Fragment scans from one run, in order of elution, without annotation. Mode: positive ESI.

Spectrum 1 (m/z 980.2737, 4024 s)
{"mz": [149.0448, 167.0554, 221.0842, 222.0847, 225.0428, 226.0426, 239.0948, 281.0513, 282.0512, 285.0094, 299.0616, 300.0622, 341.0178, 342.0179, 344.9767, 355.0696, 356.0703, 359.0285, 360.0287, 415.0365, 416.0371, 429.0894], "rel_int": [906, 280, 706, 175, 614, 151, 496, 604, 185, 332, 999, 386, 421, 210, 186, 815, 428, 793, 476, 342, 255, 191]}

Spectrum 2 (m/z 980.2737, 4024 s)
{"mz": [147.0653, 149.0449, 167.0555, 209.0111, 221.0842, 225.0429, 227.0216, 239.0949, 266.9994, 281.0514, 283.0299, 285.0097, 299.0618, 324.9867, 326.9659, 341.0178, 344.9763, 355.0699, 359.0287, 400.9847, 415.0366, 418.9962], "rel_int": [41, 889, 282, 34, 669, 707, 42, 409, 86, 562, 54, 545, 999, 82, 76, 400, 314, 361, 866, 130, 152, 102]}

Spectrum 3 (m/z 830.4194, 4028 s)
{"mz": [184.0247, 577.4944, 689.7491, 690.8535, 770.9506, 771.8143, 772.9362, 811.9006, 812.8937, 813.8158], "rel_int": [255, 39, 999, 33, 71, 121, 32, 260, 329, 36]}

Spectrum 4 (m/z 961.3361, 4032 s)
{"mz": [811.7970, 901.0768, 901.9094, 925.0061, 925.9362, 926.9199, 943.0912, 943.9363, 944.9159], "rel_int": [35, 60, 51, 69, 374, 206, 177, 999, 649]}

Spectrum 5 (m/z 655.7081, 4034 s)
{"mz": [524.6992, 525.6616, 526.3665, 539.6896], "rel_int": [225, 999, 34, 142]}

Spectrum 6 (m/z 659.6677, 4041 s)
{"mz": [267.2534, 281.3336, 309.3601, 323.2961, 337.4052, 351.3856, 365.3686, 379.4156, 393.4355, 407.4656, 435.4580, 449.4890, 463.5549, 477.5588, 491.5290, 547.5904, 575.7043, 601.7419, 603.7319, 623.8017, 641.7665, 642.7735], "rel_int": [84, 72, 88, 98, 78, 95, 97, 87, 99, 104, 93, 93, 79, 101, 74, 74, 75, 88, 93, 122, 999, 86]}

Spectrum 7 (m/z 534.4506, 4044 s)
{"mz": [266.2837, 476.5642, 490.7217, 502.5947, 504.7542, 506.8047, 515.6703, 516.6011, 517.5350], "rel_int": [310, 161, 454, 120, 348, 178, 226, 999, 402]}

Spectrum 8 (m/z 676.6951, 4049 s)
{"mz": [352.4091, 393.3782, 603.7542, 604.7191, 616.6500, 617.8096, 618.7720, 620.6926, 630.8337, 640.7552, 641.7374, 643.7476, 644.8419, 648.8286, 658.7377, 659.7555], "rel_int": [46, 37, 48, 64, 47, 31, 64, 38, 45, 69, 145, 53, 146, 86, 942, 999]}

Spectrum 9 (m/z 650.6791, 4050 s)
{"mz": [295.3093, 323.3731, 326.3857, 340.4070, 354.4261, 590.7396, 592.7414, 604.8140, 614.7640, 615.8049, 632.7762, 633.7627], "rel_int": [154, 184, 290, 72, 273, 45, 33, 31, 42, 38, 999, 280]}

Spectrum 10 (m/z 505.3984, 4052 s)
{"mz": [223.2021, 227.2679, 253.1376, 263.2996, 281.2679, 282.1655, 283.1607, 351.3691, 361.4372, 365.2744, 403.4734, 417.2660, 429.3748, 431.3387, 445.4384, 447.5448, 449.4114, 461.5131, 487.5152, 488.5068, 489.2014, 497.0621], "rel_int": [48, 41, 48, 63, 125, 50, 70, 40, 40, 49, 65, 45, 80, 99, 96, 59, 43, 46, 999, 156, 54, 39]}

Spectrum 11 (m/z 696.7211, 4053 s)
{"mz": [287.2011, 311.3487, 399.3094, 440.5297, 455.4128, 456.5293, 468.5244, 551.7619, 564.7560, 565.7419, 579.7864, 583.7141, 633.7957, 636.6552, 638.7278, 640.6701, 641.5872, 650.9219, 661.8077, 677.9991, 678.8338, 679.6836], "rel_int": [79, 140, 132, 640, 301, 120, 74, 103, 163, 287, 59, 69, 81, 113, 134, 63, 68, 81, 145, 172, 999, 512]}

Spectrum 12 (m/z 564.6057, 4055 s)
{"mz": [268.3046, 296.2894, 298.3014, 309.3319, 326.3496, 504.6544, 506.4756, 520.7660, 545.7115, 546.6909, 547.5408], "rel_int": [65, 289, 999, 55, 55, 71, 64, 195, 110, 909, 835]}

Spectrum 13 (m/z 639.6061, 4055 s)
{"mz": [201.1276, 212.1178, 231.0918, 240.1133, 241.1212, 242.1288, 399.2802, 520.3332, 535.3568, 593.3646, 639.6074], "rel_int": [63, 33, 272, 999, 423, 207, 348, 31, 30, 45, 765]}

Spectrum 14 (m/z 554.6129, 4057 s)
{"mz": [535.8420, 536.7650], "rel_int": [999, 80]}

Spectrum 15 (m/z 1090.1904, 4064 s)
{"mz": [282.3158, 296.3312, 520.5816, 534.5978, 538.5920, 552.6077], "rel_int": [94, 266, 56, 52, 969, 999]}

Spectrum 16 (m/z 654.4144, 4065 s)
{"mz": [95.0493, 105.0449, 109.0762, 136.0758, 195.0912, 210.1026, 212.1183, 226.0975, 231.0917, 240.1132, 241.1211, 242.1288, 413.2953, 502.3347, 534.3478, 607.3780, 654.4167], "rel_int": [24, 32, 23, 37, 24, 42, 51, 38, 188, 759, 425, 100, 229, 23, 30, 39, 999]}

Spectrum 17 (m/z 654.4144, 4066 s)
{"mz": [231.1361, 240.1512, 242.1534, 413.3740, 414.3344, 533.5259, 547.4924, 549.5265, 622.5372, 623.5311, 635.7935, 636.7775], "rel_int": [210, 133, 253, 999, 40, 30, 33, 62, 43, 78, 87, 73]}

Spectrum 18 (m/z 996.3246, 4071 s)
{"mz": [207.0909, 221.0649, 222.1559, 223.0554, 281.0784, 282.1302, 283.1435, 295.1114, 296.1839, 297.1407, 369.1446, 370.1411, 371.1815, 443.3339, 908.1332, 909.2081, 934.0000, 936.1527, 938.0328, 939.0088, 978.0875, 979.2876], "rel_int": [244, 557, 167, 135, 337, 175, 108, 770, 265, 284, 999, 453, 421, 90, 111, 98, 99, 144, 147, 91, 703, 775]}

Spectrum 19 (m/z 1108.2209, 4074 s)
{"mz": [297.3350, 552.6079, 553.6109, 554.6143, 555.6176, 556.6196], "rel_int": [50, 161, 652, 999, 636, 156]}

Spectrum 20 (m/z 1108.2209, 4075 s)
{"mz": [552.7527, 553.7303, 554.6897, 555.6721, 556.6752], "rel_int": [169, 668, 999, 685, 165]}

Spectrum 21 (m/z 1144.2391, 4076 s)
{"mz": [539.4562, 540.5840, 552.6781, 561.5706, 592.1980, 592.8315, 759.8423, 760.7560, 764.6407, 804.9323, 809.9849, 891.9202, 982.3473, 996.2751, 1070.2250, 1084.2495, 1099.0989, 1108.1677, 1112.1028, 1126.2587, 1127.2412, 1138.4165], "rel_int": [52, 54, 329, 76, 65, 999, 87, 75, 64, 51, 55, 70, 49, 54, 48, 188, 75, 49, 103, 434, 77, 67]}

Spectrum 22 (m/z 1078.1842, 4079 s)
{"mz": [296.3311, 297.3346, 524.5764, 525.5801, 526.5834, 552.6077, 553.6110, 554.6143], "rel_int": [57, 41, 511, 969, 440, 454, 999, 508]}

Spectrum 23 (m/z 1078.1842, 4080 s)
{"mz": [524.7206, 525.6974, 526.6908, 552.7194, 553.7237, 554.6898], "rel_int": [493, 939, 434, 510, 999, 516]}

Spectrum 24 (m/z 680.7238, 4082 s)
{"mz": [356.4078, 368.4128, 410.4803, 590.8585, 593.8034, 594.9563, 595.8627, 596.8250, 605.8260, 620.7775, 622.6953, 624.6186, 627.8651, 634.8285, 644.8373, 645.7649, 661.9177, 662.8078, 663.7922], "rel_int": [329, 48, 37, 38, 150, 32, 100, 54, 109, 37, 35, 152, 138, 41, 104, 382, 251, 959, 999]}

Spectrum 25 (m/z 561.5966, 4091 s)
{"mz": [123.0586, 137.1094, 151.1293, 165.0846, 207.2442, 253.2400, 264.2680, 281.3211, 292.3125, 295.2924, 309.3101, 323.3681, 337.4040, 351.4182, 379.4367, 407.4966, 449.4958, 505.6526, 529.5394, 542.7961, 543.6539, 544.5789], "rel_int": [87, 61, 65, 118, 79, 76, 70, 67, 163, 86, 115, 89, 98, 120, 105, 91, 75, 89, 68, 82, 999, 298]}

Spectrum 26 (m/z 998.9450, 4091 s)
{"mz": [106.9018, 108.0291, 109.1012, 113.1053, 135.8410, 140.9583, 157.9277, 184.0733, 240.9466, 243.9444, 259.1244, 465.3932, 481.2810, 493.2304, 494.2290, 495.1082, 745.5091, 746.5108, 747.5177, 980.9636], "rel_int": [124, 84, 158, 93, 90, 88, 94, 995, 299, 101, 81, 109, 129, 254, 230, 115, 295, 999, 236, 204]}

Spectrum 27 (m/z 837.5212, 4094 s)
{"mz": [340.0724, 463.5667, 778.8087, 780.9319, 820.0012, 820.7081], "rel_int": [128, 999, 221, 32, 92, 121]}

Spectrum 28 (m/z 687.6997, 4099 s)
{"mz": [421.4534, 431.2513, 432.1411, 449.4960, 463.5192, 477.5469, 491.5675, 505.5743, 519.5965, 533.6137, 547.5950, 554.7476, 555.7267, 556.7265, 561.6564, 575.6892, 589.6747, 603.6989, 627.6912, 651.7799, 668.9867, 669.8254], "rel_int": [75, 75, 71, 68, 90, 95, 101, 107, 90, 78, 105, 113, 205, 116, 93, 66, 62, 99, 78, 86, 67, 999]}

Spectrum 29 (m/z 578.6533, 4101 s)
{"mz": [294.3162, 296.3315, 322.3477, 324.3633, 560.6150, 561.6158], "rel_int": [678, 292, 248, 662, 999, 233]}

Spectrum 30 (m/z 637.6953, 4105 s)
{"mz": [105.1439, 106.8960, 109.1014, 169.9684, 188.0130, 193.8552, 240.1138, 241.1222, 259.2049, 300.3253, 302.8316, 311.9137, 313.7439, 325.3665, 452.0452, 507.7926, 525.1873, 549.6196, 581.2422, 591.6273, 619.6529, 619.7239], "rel_int": [49, 53, 84, 48, 56, 48, 206, 68, 171, 67, 63, 44, 51, 76, 55, 54, 73, 74, 86, 999, 210, 66]}

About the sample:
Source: Homo sapiens
Acquired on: LTQ Orbitrap Velos
Study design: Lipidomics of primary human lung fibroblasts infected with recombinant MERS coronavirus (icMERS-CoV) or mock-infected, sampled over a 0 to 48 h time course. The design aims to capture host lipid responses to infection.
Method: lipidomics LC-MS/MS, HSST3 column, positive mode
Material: primary lung fibroblasts
Time: 0 h
Treatment: mock infection (control)
Data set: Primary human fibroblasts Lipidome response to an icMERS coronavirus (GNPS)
